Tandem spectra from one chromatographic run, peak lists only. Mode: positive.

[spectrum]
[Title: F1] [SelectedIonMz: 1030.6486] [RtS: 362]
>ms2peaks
707.4280 / 11, 917.5633 / 7
1030.6479 / 999

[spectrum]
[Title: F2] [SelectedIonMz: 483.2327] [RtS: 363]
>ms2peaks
142.9173 / 608, 160.9284 / 53
296.4149 / 49, 483.2333 / 999

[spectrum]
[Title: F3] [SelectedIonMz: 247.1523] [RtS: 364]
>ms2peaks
83.0328 / 58, 107.0358 / 120
120.0568 / 95, 121.0567 / 45
124.0634 / 999, 148.0656 / 173
149.0678 / 44, 154.0529 / 117

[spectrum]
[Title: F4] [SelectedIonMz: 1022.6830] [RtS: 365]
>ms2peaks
227.1602 / 334, 229.1028 / 166
328.1770 / 195, 338.2243 / 289
342.1929 / 198, 356.2354 / 178
441.2653 / 441, 451.3123 / 174
455.2812 / 155, 469.3224 / 309
554.3530 / 159, 564.4012 / 138
582.4130 / 329, 685.4501 / 999
686.4540 / 360, 909.5981 / 172
1004.6705 / 151, 1022.6837 / 968

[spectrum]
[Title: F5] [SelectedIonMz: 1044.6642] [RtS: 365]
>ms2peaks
459.2262 / 8, 689.3958 / 6
707.4376 / 6, 1040.6387 / 7
1041.6379 / 6, 1042.6494 / 5
1044.6626 / 999

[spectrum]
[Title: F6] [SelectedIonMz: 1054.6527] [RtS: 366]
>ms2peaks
245.1185 / 270, 328.1773 / 162
352.2387 / 307, 370.2525 / 230
441.2657 / 195, 459.2211 / 513
465.3254 / 163, 483.3433 / 277
572.3114 / 185, 596.4240 / 166
614.3839 / 220, 685.3964 / 148
703.4077 / 994, 704.4129 / 445
713.4545 / 141, 941.5643 / 236
1052.6323 / 999, 1054.6467 / 943

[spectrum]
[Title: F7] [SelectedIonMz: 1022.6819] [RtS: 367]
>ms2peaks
227.1602 / 300, 229.1033 / 147
328.1772 / 232, 338.2234 / 266
342.1934 / 141, 356.2351 / 180
441.2662 / 454, 451.3124 / 218
469.3235 / 321, 554.3535 / 165
564.3998 / 137, 582.4103 / 304
681.4800 / 147, 685.4504 / 999
686.4537 / 361, 909.5958 / 143
1004.6698 / 129, 1022.6804 / 885

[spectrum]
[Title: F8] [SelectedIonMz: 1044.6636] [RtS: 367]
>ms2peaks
707.4309 / 6, 1044.6641 / 999

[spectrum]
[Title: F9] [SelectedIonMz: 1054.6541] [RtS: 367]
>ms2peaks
217.1210 / 197, 245.1187 / 290
328.1788 / 198, 342.1947 / 168
352.2423 / 272, 360.2052 / 156
370.2533 / 252, 441.2624 / 168
459.2214 / 471, 460.2233 / 156
483.2868 / 158, 572.3086 / 190
703.4059 / 999, 704.4132 / 370
1044.6639 / 574, 1045.6644 / 265
1052.6254 / 483, 1054.6548 / 666

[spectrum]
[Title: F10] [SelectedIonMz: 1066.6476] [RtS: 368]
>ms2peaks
684.4758 / 13, 724.4578 / 17
729.4269 / 15, 730.4104 / 9
1044.6647 / 60, 1045.6704 / 22
1046.6417 / 11, 1048.6393 / 82
1049.6359 / 37, 1050.6506 / 11
1062.6221 / 42, 1063.6267 / 39
1064.6113 / 11, 1064.6688 / 8
1066.6448 / 999

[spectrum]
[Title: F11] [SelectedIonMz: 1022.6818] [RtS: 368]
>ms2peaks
227.1605 / 258, 229.1036 / 123
328.1774 / 208, 338.2235 / 256
342.1939 / 129, 356.2349 / 187
441.2659 / 458, 451.3127 / 208
469.3230 / 309, 554.3528 / 158
564.3992 / 132, 582.4100 / 305
681.4794 / 146, 685.4502 / 999
686.4535 / 375, 909.5958 / 146
1004.6705 / 126, 1022.6807 / 901

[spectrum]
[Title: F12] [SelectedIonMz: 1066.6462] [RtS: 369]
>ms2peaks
706.4537 / 8, 724.4532 / 25
729.4208 / 17, 730.4229 / 11
1030.6117 / 11, 1044.6606 / 59
1045.6665 / 34, 1046.6584 / 8
1048.6366 / 60, 1049.6368 / 50
1050.6256 / 8, 1062.6239 / 24
1063.6200 / 14, 1066.6461 / 999

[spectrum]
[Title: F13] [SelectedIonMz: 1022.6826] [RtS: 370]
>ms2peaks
86.0691 / 150, 227.1604 / 336
229.1033 / 154, 328.1772 / 258
338.2236 / 303, 342.1935 / 171
356.2354 / 224, 441.2661 / 521
451.3118 / 262, 469.3231 / 353
554.3531 / 166, 564.3995 / 156
582.4106 / 333, 681.4808 / 149
685.4504 / 999, 686.4541 / 391
909.5952 / 152, 1022.6810 / 931

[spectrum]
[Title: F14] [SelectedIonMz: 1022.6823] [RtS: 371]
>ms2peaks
86.0692 / 150, 227.1603 / 338
229.1037 / 152, 328.1772 / 254
338.2235 / 300, 342.1937 / 174
356.2348 / 222, 441.2656 / 510
451.3120 / 244, 469.3228 / 346
554.3542 / 178, 564.3995 / 150
582.4102 / 321, 681.4804 / 144
685.4501 / 999, 686.4537 / 380
909.5957 / 136, 1022.6812 / 857

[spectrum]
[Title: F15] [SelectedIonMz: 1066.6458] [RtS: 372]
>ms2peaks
686.4471 / 9, 717.4304 / 9
724.4701 / 25, 725.4623 / 17
729.4097 / 17, 1022.6707 / 9
1044.6659 / 38, 1045.6704 / 15
1046.6771 / 13, 1048.6366 / 61
1049.6393 / 31, 1050.6378 / 11
1062.6354 / 17, 1063.6204 / 15
1066.6455 / 999

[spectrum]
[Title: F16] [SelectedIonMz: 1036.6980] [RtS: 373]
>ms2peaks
227.1608 / 292, 328.1769 / 207
342.1927 / 186, 352.2401 / 205
370.2531 / 170, 441.2657 / 460
455.2814 / 155, 465.3281 / 207
483.3387 / 320, 554.3532 / 183
596.4271 / 279, 685.4513 / 999
686.4526 / 359, 695.4974 / 156
923.6140 / 187, 1018.6893 / 147
1032.6571 / 172, 1036.6973 / 982

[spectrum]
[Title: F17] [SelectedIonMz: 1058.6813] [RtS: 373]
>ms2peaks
707.4313 / 5, 1044.6605 / 9
1058.6793 / 999

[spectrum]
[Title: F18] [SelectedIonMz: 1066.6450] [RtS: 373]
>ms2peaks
685.4478 / 33, 717.4297 / 19
729.4128 / 19, 1030.6241 / 30
1044.6732 / 49, 1045.6709 / 51
1048.6399 / 49, 1049.6271 / 31
1058.6741 / 156, 1059.6777 / 72
1060.6827 / 29, 1061.6858 / 37
1062.6904 / 188, 1063.6846 / 76
1064.6979 / 23, 1066.6471 / 999

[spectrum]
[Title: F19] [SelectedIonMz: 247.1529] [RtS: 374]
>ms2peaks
98.0342 / 51, 103.0282 / 56
120.0571 / 177, 121.0588 / 38
124.0639 / 999, 148.0661 / 157
154.0541 / 115, 165.0955 / 69
174.1091 / 43

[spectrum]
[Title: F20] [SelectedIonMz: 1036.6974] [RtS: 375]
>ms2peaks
227.1609 / 262, 229.1039 / 121
328.1778 / 194, 342.1942 / 141
352.2400 / 250, 370.2518 / 175
441.2655 / 442, 465.3290 / 217
483.3398 / 283, 554.3536 / 152
578.4154 / 135, 596.4267 / 295
685.4504 / 999, 686.4535 / 371
695.4961 / 144, 923.6116 / 135
1018.6865 / 133, 1036.6970 / 908

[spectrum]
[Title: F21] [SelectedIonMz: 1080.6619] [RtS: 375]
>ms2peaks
352.2376 / 10, 685.4459 / 9
698.4967 / 9, 711.4214 / 7
729.4208 / 15, 738.4860 / 9
1044.6475 / 12, 1058.6882 / 30
1059.6733 / 20, 1061.6996 / 8
1062.6512 / 54, 1063.6589 / 35
1064.6693 / 12, 1076.6450 / 25
1077.6584 / 18, 1078.6343 / 7
1080.6611 / 999

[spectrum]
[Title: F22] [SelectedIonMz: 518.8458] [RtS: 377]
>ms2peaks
72.0517 / 172, 86.0691 / 632
102.0290 / 174, 199.1641 / 701
201.1067 / 497, 223.1891 / 285
227.1604 / 999, 228.1630 / 162
229.1037 / 305, 245.1709 / 213
324.2450 / 199, 328.1774 / 549
342.1966 / 273, 352.2415 / 469
370.2532 / 269, 441.2641 / 318
465.3300 / 187, 483.3419 / 182

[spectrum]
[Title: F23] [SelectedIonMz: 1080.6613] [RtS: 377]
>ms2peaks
685.4495 / 10, 738.4834 / 17
739.4807 / 14, 1036.6793 / 14
1037.6873 / 16, 1058.6694 / 38
1059.6604 / 17, 1059.7194 / 10
1060.7026 / 12, 1062.6487 / 48
1063.6466 / 43, 1064.6710 / 14
1065.6714 / 10, 1076.6667 / 12
1077.6460 / 42, 1078.6464 / 12
1080.6615 / 999

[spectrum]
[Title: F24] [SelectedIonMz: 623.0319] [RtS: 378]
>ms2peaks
287.9359 / 38, 289.9317 / 64
290.9153 / 40, 329.9484 / 44
331.9456 / 118, 351.9520 / 92
353.9478 / 55, 393.9638 / 242
413.9715 / 149, 415.9671 / 130
455.9817 / 198, 457.9806 / 64
475.9898 / 226, 477.9861 / 389
540.0040 / 999, 541.0073 / 86
558.0151 / 340, 623.0311 / 869

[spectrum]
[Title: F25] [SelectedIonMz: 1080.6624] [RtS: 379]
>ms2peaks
729.4186 / 10, 738.4818 / 25
949.5868 / 7, 1037.7222 / 8
1045.6757 / 7, 1058.6707 / 33
1059.6749 / 11, 1060.6913 / 13
1062.6495 / 74, 1063.6616 / 42
1064.6685 / 11, 1066.6348 / 9
1076.6449 / 10, 1077.6418 / 10
1080.6611 / 999

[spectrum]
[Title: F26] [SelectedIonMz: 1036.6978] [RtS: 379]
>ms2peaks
86.0692 / 160, 227.1605 / 330
229.1039 / 132, 328.1775 / 244
342.1928 / 166, 352.2400 / 302
370.2511 / 230, 441.2656 / 514
465.3280 / 252, 483.3397 / 339
554.3542 / 164, 578.4159 / 150
596.4269 / 313, 685.4507 / 999
686.4547 / 370, 695.4965 / 134
923.6124 / 135, 1036.6974 / 811

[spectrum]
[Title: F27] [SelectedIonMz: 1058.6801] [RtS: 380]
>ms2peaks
1058.6796 / 999

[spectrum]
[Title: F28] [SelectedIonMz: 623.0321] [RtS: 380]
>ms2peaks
269.9232 / 47, 287.9358 / 48
289.9321 / 76, 331.9438 / 118
351.9520 / 83, 353.9475 / 46
393.9631 / 216, 395.9597 / 46
413.9696 / 148, 415.9674 / 123
455.9823 / 198, 457.9769 / 56
475.9887 / 220, 477.9854 / 388
540.0037 / 999, 541.0049 / 90
558.0153 / 335, 623.0312 / 896

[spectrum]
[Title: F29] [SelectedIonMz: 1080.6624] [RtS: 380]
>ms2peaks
729.4315 / 16, 738.4888 / 20
982.6599 / 14, 1058.6798 / 24
1059.6917 / 24, 1060.6768 / 10
1062.6523 / 75, 1063.6494 / 35
1066.6271 / 16, 1072.7045 / 10
1076.6713 / 14, 1077.6569 / 10
1080.6616 / 999

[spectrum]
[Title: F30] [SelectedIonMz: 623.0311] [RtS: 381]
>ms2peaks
269.9246 / 51, 289.9313 / 71
331.9455 / 143, 351.9526 / 87
353.9483 / 47, 393.9642 / 234
395.9595 / 47, 413.9693 / 154
415.9670 / 124, 455.9830 / 227
457.9802 / 71, 475.9897 / 223
477.9852 / 409, 478.9809 / 46
540.0038 / 999, 541.0050 / 98
558.0154 / 343, 623.0318 / 908

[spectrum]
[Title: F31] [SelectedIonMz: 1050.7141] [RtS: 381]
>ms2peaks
86.0691 / 139, 227.1602 / 267
229.1040 / 146, 342.1935 / 379
352.2415 / 302, 370.2497 / 219
455.2808 / 470, 465.3297 / 206
483.3387 / 280, 568.3701 / 203
586.3798 / 177, 596.4282 / 354
699.4637 / 999, 700.4703 / 410
937.6254 / 223, 1046.6691 / 712
1047.6752 / 350, 1050.7147 / 746

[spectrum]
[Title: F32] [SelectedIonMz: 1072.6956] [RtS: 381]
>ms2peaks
523.4652 / 6, 721.4415 / 10
828.5118 / 8, 1045.6593 / 5
1058.6823 / 23, 1059.6794 / 16
1068.6665 / 11, 1069.6487 / 11
1072.6948 / 999

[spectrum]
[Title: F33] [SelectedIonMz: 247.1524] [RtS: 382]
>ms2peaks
83.0318 / 60, 98.0358 / 50
107.0348 / 59, 120.0591 / 146
124.0630 / 999, 148.0651 / 250
154.0522 / 85, 165.0928 / 81

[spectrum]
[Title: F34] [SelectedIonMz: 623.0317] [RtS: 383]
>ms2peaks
269.9245 / 46, 289.9326 / 65
290.9167 / 50, 329.9503 / 47
331.9443 / 131, 351.9522 / 88
353.9466 / 59, 393.9632 / 253
413.9709 / 140, 415.9668 / 175
455.9821 / 223, 457.9787 / 60
475.9892 / 207, 477.9849 / 371
540.0040 / 999, 541.0061 / 95
558.0136 / 335, 623.0324 / 892

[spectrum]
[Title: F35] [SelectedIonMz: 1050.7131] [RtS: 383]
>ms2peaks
86.0700 / 170, 227.1604 / 363
342.1937 / 358, 352.2402 / 217
455.2814 / 560, 465.3277 / 172
483.3414 / 263, 568.3707 / 174
578.4173 / 148, 596.4266 / 264
699.4675 / 999, 700.4670 / 336
709.5103 / 185, 937.6277 / 209
1032.6976 / 159, 1046.6685 / 383
1047.6696 / 157, 1050.7147 / 675

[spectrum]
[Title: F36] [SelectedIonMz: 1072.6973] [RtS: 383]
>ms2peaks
299.2443 / 8, 1058.6814 / 17
1059.6831 / 15, 1066.6349 / 8
1068.6472 / 13, 1069.6848 / 7
1072.6962 / 999

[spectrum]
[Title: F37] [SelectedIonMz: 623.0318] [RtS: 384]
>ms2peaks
125.9687 / 50, 269.9247 / 59
289.9324 / 77, 331.9439 / 149
351.9515 / 103, 353.9465 / 55
393.9639 / 273, 395.9586 / 48
413.9709 / 158, 415.9674 / 148
455.9830 / 205, 457.9778 / 64
475.9897 / 237, 477.9857 / 422
540.0043 / 999, 541.0061 / 115
558.0149 / 315, 623.0312 / 831

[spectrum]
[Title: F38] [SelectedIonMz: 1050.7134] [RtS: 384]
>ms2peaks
86.0688 / 242, 227.1620 / 466
342.1953 / 418, 370.2523 / 239
441.2692 / 243, 455.2822 / 410
465.3266 / 242, 483.3394 / 361
596.4244 / 364, 610.4384 / 239
685.4497 / 680, 699.4651 / 662
700.4668 / 265, 709.5153 / 281
937.6293 / 261, 1046.6686 / 658
1047.6735 / 300, 1050.7125 / 999

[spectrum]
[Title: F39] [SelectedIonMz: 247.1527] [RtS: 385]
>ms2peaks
98.0338 / 40, 107.0351 / 70
120.0568 / 121, 124.0639 / 999
125.0635 / 66, 148.0655 / 292
154.0535 / 61, 165.0934 / 109

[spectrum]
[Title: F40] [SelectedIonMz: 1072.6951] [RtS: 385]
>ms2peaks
828.5023 / 11, 1058.6808 / 82
1059.6825 / 40, 1060.6810 / 12
1062.6521 / 10, 1068.6493 / 9
1072.6962 / 999

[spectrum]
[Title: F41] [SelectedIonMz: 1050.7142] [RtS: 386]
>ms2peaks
227.1606 / 397, 229.1042 / 183
328.1778 / 315, 342.1934 / 288
360.2074 / 179, 366.2560 / 233
384.2655 / 179, 441.2660 / 558
479.3411 / 238, 497.3564 / 345
554.3528 / 223, 572.3610 / 180
610.4432 / 362, 685.4485 / 999
686.4535 / 422, 699.4669 / 264
709.5172 / 183, 1050.7101 / 855

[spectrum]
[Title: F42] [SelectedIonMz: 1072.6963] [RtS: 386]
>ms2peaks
523.4732 / 6, 1058.6819 / 38
1059.6829 / 27, 1060.6515 / 6
1062.6556 / 6, 1072.6937 / 999

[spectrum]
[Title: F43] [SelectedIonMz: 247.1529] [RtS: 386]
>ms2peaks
83.0329 / 65, 98.0345 / 89
107.0363 / 135, 120.0574 / 83
124.0637 / 999, 125.0664 / 33
148.0649 / 202, 154.0513 / 65
155.0556 / 34, 165.0931 / 35
189.0952 / 43

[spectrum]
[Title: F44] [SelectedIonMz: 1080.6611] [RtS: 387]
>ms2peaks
729.4156 / 17, 738.4775 / 26
739.4766 / 12, 1058.6808 / 28
1059.6935 / 19, 1062.6450 / 57
1063.6659 / 36, 1064.6514 / 16
1072.7017 / 12, 1076.6947 / 24
1080.6624 / 999

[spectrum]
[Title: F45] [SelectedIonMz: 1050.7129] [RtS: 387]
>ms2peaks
86.0692 / 134, 201.1060 / 127
227.1610 / 290, 245.1727 / 140
328.1769 / 265, 342.1918 / 161
366.2572 / 246, 384.2695 / 180
441.2655 / 483, 479.3435 / 223
497.3557 / 373, 554.3553 / 173
610.4417 / 307, 685.4507 / 999
686.4539 / 448, 709.5126 / 160
937.6309 / 146, 1050.7126 / 736

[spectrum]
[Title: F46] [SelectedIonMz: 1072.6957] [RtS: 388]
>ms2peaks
707.4246 / 8, 1058.6857 / 16
1072.6959 / 999

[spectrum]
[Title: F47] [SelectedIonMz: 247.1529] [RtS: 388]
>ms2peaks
83.0327 / 79, 107.0346 / 45
120.0555 / 55, 124.0633 / 999
125.0663 / 74, 148.0650 / 222
154.0509 / 38, 165.0953 / 120

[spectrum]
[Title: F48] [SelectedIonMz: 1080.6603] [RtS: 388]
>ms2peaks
738.4808 / 25, 1058.6825 / 49
1062.6517 / 69, 1063.6730 / 32
1064.6626 / 23, 1073.6989 / 24
1076.6968 / 41, 1077.6818 / 25
1077.7235 / 31, 1080.6622 / 999

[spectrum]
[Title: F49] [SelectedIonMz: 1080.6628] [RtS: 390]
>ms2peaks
1062.6492 / 73, 1063.6564 / 50
1076.7179 / 40, 1080.6647 / 999

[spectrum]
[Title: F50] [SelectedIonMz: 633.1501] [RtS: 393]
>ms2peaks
195.0832 / 63, 227.0288 / 45
285.0044 / 71, 356.0644 / 58
357.0586 / 62, 631.4328 / 68
633.1497 / 999

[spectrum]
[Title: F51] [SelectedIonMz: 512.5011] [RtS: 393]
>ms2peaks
102.0651 / 69, 184.8715 / 102
228.2155 / 94, 256.2509 / 999
257.2535 / 149, 283.2511 / 680
284.2576 / 102, 311.2820 / 108
374.9610 / 65, 510.3177 / 54
512.5006 / 530

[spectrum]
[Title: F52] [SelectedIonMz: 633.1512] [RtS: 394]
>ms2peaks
184.8716 / 24, 224.0473 / 26
225.0440 / 22, 301.0422 / 52
357.0605 / 37, 403.0561 / 21
517.3976 / 20, 631.4483 / 30
633.1489 / 999

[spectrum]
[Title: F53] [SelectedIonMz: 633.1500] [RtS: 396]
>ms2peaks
184.8727 / 22, 221.1008 / 22
223.0491 / 22, 224.0525 / 31
299.0480 / 27, 300.0496 / 25
301.0445 / 30, 329.2310 / 29
355.0620 / 44, 356.0619 / 61
357.0621 / 57, 358.0697 / 34
373.0877 / 26, 630.4102 / 22
631.4205 / 39, 631.4750 / 36
631.5341 / 26, 633.1505 / 999

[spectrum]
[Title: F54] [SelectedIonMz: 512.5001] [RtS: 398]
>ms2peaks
80.9234 / 49, 88.0494 / 56
142.9173 / 49, 181.0634 / 41
197.0618 / 60, 256.2500 / 999
257.2550 / 201, 274.2630 / 62
283.2523 / 720, 284.2564 / 220
295.1419 / 65, 311.2836 / 73
510.2481 / 45, 512.5005 / 602

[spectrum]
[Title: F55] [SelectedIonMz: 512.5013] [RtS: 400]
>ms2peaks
102.0669 / 78, 107.0579 / 54
155.0623 / 49, 228.2203 / 65
252.8631 / 57, 256.2506 / 999
257.2546 / 253, 274.2556 / 78
283.2517 / 805, 284.2545 / 209
311.2815 / 127, 509.3363 / 53
512.5013 / 397

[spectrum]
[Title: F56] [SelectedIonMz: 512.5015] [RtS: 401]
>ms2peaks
137.0732 / 46, 139.0131 / 52
142.9183 / 44, 184.8701 / 102
228.2167 / 44, 256.2512 / 999
257.2547 / 114, 274.2639 / 80
283.2516 / 684, 284.2553 / 168
311.2836 / 55, 339.1734 / 48
512.4971 / 529

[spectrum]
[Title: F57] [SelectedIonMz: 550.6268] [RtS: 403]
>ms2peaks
70.0349 / 25, 98.0341 / 22
123.0148 / 27, 181.0632 / 29
183.1312 / 57, 191.0473 / 31
211.1302 / 88, 219.0917 / 23
229.1389 / 101, 244.1212 / 36
298.3360 / 62, 326.1989 / 34
413.2627 / 37, 531.3353 / 22
547.3516 / 22, 548.2921 / 24
548.4256 / 25, 550.6271 / 999

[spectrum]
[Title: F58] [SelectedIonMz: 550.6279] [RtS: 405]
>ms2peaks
183.1321 / 68, 184.8665 / 44
209.0591 / 24, 211.1277 / 68
229.1402 / 149, 298.3389 / 50
495.3010 / 23, 550.6257 / 999

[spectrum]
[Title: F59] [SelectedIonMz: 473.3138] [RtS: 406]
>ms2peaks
184.8745 / 57, 185.8746 / 48
249.0543 / 370, 250.0584 / 92
251.0320 / 243, 305.1210 / 686
306.1196 / 159, 307.0961 / 219
361.1848 / 999, 362.1888 / 275
363.1640 / 165, 417.2491 / 223
417.3600 / 48, 418.2518 / 94
470.3015 / 57, 471.3122 / 80
471.3616 / 90

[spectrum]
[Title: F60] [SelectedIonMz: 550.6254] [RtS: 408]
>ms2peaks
109.0767 / 33, 183.1295 / 42
184.8700 / 36, 211.1279 / 85
229.1412 / 138, 298.3388 / 40
317.1630 / 22, 326.1968 / 26
413.2690 / 36, 445.3544 / 21
493.9960 / 22, 547.3447 / 21
548.3295 / 25, 548.4302 / 33
550.6260 / 999

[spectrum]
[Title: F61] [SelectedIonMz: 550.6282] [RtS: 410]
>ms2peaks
183.1306 / 37, 184.8702 / 33
211.1280 / 49, 229.1418 / 122
244.1133 / 39, 298.3315 / 40
326.1952 / 31, 511.2928 / 46
547.3875 / 25, 548.3545 / 36
550.6272 / 999

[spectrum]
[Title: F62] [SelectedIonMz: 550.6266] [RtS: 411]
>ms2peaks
70.0363 / 23, 88.0853 / 18
123.0190 / 25, 183.1323 / 47
184.8699 / 31, 211.1284 / 45
229.1387 / 110, 230.1455 / 30
237.0942 / 18, 242.8294 / 31
277.1297 / 23, 281.0848 / 18
299.3479 / 18, 511.2907 / 23
547.3492 / 19, 550.6277 / 999

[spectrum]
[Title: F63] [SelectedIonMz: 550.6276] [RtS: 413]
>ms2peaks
87.0153 / 32, 118.9495 / 20
126.0329 / 20, 183.1349 / 35
184.8709 / 59, 211.1278 / 41
229.1413 / 91, 267.1078 / 33
277.0938 / 20, 296.3211 / 22
297.0999 / 29, 326.1970 / 23
493.9985 / 39, 547.4550 / 21
548.2856 / 23, 550.6263 / 999

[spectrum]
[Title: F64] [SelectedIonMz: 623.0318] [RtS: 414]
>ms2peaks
289.9310 / 94, 290.9161 / 55
331.9445 / 135, 351.9514 / 92
353.9466 / 49, 373.9577 / 49
393.9637 / 247, 413.9717 / 157
415.9649 / 123, 455.9841 / 182
457.9760 / 49, 475.9901 / 229
477.9856 / 386, 478.9811 / 49
540.0042 / 999, 541.0060 / 109
558.0151 / 332, 623.0316 / 993

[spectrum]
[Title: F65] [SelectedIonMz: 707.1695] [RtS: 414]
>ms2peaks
184.8692 / 26, 194.9852 / 128
195.9885 / 19, 198.9602 / 24
223.0514 / 26, 300.0528 / 35
355.0582 / 30, 356.0655 / 27
357.0603 / 33, 359.0188 / 25
495.2626 / 77, 551.3218 / 91
607.3857 / 42, 608.4056 / 28
663.4569 / 53, 704.4489 / 20
705.3859 / 21, 707.1686 / 999

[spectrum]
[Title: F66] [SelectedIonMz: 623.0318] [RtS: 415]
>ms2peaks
287.9359 / 65, 289.9311 / 86
291.9269 / 47, 331.9442 / 156
351.9528 / 90, 353.9466 / 64
373.9564 / 48, 393.9633 / 266
413.9711 / 159, 415.9661 / 135
455.9839 / 233, 457.9789 / 72
475.9905 / 231, 477.9860 / 407
540.0042 / 999, 541.0056 / 96
558.0145 / 342, 623.0309 / 936

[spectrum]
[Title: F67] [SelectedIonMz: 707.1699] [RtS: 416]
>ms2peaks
73.0171 / 23, 194.9864 / 85
223.0477 / 26, 284.9975 / 25
286.9960 / 28, 299.0510 / 38
355.0632 / 29, 357.0554 / 22
495.2643 / 87, 496.2695 / 34
551.3306 / 64, 552.3292 / 40
607.3908 / 47, 663.4532 / 55
703.5325 / 24, 705.3853 / 30
705.4597 / 27, 707.1702 / 999

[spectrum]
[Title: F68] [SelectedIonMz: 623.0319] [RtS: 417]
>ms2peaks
287.9349 / 50, 289.9321 / 85
331.9443 / 140, 351.9506 / 90
352.9381 / 56, 373.9580 / 57
393.9630 / 277, 395.9614 / 53
413.9716 / 166, 415.9659 / 147
455.9838 / 203, 457.9796 / 58
475.9894 / 236, 477.9851 / 423
540.0035 / 999, 541.0046 / 103
558.0153 / 353, 623.0313 / 932

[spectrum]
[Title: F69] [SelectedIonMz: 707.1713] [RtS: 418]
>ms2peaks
194.9838 / 454, 198.9585 / 98
371.1592 / 53, 491.1465 / 53
495.2598 / 303, 496.2597 / 78
551.3273 / 312, 552.3368 / 71
607.3871 / 215, 608.3937 / 59
663.4573 / 187, 665.4684 / 67
703.4559 / 112, 704.4717 / 72
705.3332 / 56, 705.3842 / 130
705.4800 / 99, 707.1708 / 999

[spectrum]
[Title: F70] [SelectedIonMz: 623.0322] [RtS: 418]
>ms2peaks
287.9346 / 48, 289.9326 / 69
329.9494 / 48, 331.9445 / 125
333.9403 / 51, 351.9515 / 121
353.9476 / 67, 393.9639 / 235
413.9715 / 130, 415.9668 / 145
455.9825 / 216, 457.9778 / 70
475.9897 / 222, 477.9857 / 396
540.0039 / 999, 541.0059 / 100
558.0148 / 342, 623.0313 / 884

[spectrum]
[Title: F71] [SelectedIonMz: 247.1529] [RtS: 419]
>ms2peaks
107.0348 / 99, 120.0585 / 51
124.0637 / 999, 125.0661 / 56
148.0658 / 299, 154.0524 / 34
165.0932 / 110, 189.0944 / 40

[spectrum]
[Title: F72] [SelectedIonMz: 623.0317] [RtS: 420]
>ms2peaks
289.9322 / 55, 329.9494 / 56
331.9438 / 136, 351.9518 / 100
353.9488 / 47, 373.9588 / 50
393.9637 / 245, 395.9573 / 48
413.9702 / 165, 415.9669 / 126
455.9826 / 208, 457.9771 / 60
475.9887 / 233, 477.9845 / 352
540.0043 / 999, 541.0049 / 79
558.0145 / 290, 623.0312 / 918

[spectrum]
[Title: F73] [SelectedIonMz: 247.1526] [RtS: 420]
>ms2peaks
107.0357 / 124, 120.0586 / 38
124.0633 / 999, 125.0674 / 55
148.0656 / 260, 149.0687 / 32
154.0540 / 39, 165.0946 / 73

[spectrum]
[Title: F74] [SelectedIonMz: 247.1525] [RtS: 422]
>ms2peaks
107.0351 / 90, 120.0571 / 43
124.0639 / 999, 125.0668 / 63
148.0654 / 277, 165.0941 / 134

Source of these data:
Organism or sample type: Staphylococcus sp.
Acquired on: impact HD
Study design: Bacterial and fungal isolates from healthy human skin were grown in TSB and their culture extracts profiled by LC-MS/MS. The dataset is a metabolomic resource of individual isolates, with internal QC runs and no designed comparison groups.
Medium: TSB
Setting: human skin isolate
Extract: SPE HLB, 100% MeOH elution
Material: culture extract of skin isolate
Project: Human Skin Microbiome Isolates
Accession: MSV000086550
